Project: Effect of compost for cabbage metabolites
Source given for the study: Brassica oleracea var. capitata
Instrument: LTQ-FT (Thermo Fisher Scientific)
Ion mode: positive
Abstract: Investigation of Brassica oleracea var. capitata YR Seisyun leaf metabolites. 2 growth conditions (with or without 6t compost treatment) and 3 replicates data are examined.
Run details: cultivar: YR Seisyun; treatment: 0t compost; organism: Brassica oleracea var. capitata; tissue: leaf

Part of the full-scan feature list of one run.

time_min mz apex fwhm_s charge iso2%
22.95 628.189 2.0e4 9 - -
22.95 161.560 1.5e4 7 - -
22.95 914.317 1.5e4 11 - -
22.95 153.047 1.5e4 9 - -
22.95 1124.600 1.2e4 21 - -
22.95 683.124 1.1e4 13 - -
22.98 382.029 2.1e4 19 - -
22.98 355.149 1.3e4 12 - -
22.98 394.103 1.3e4 8 - -
22.98 810.452 1.2e4 53 - -
23.02 320.112 3.3e4 10 - -
23.05 727.259 1.3e4 9 - -
23.05 117.589 1.2e4 29 - -
23.08 309.997 1.1e4 15 - -
23.11 493.117 2.0e4 56 - -
23.14 381.035 2.6e4 22 - -
23.14 469.339 8.9e3 123 - -
23.17 188.019 1.8e4 84 - -
23.20 224.185 1.8e4 21 - -
23.28 1363.510 2.8e4 7 - -
23.28 610.273 1.5e4 13 - -
23.28 1121.730 1.3e4 13 - -
23.28 386.127 9.2e3 7 - -
23.31 1285.403 4.7e4 7 - -
23.31 265.586 4.1e4 10 - -
23.31 265.580 3.8e4 10 - -
23.31 532.183 2.3e4 11 - -
23.31 386.123 2.3e4 7 - -
23.31 612.207 2.2e4 76 - -
23.31 265.582 2.0e4 9 - -
23.31 1187.531 1.7e4 7 1 -
23.31 265.590 1.4e4 7 - -
23.34 641.270 1.6e4 38 - -
23.34 188.021 8.9e3 62 - -
23.34 1119.762 7.9e3 24 - -
23.36 353.134 3.7e4 7 - -
23.36 382.029 1.9e4 27 - -
23.36 336.107 1.9e4 7 - -
23.36 304.646 8.0e3 55 - -
23.39 408.071 3.8e4 10 - -
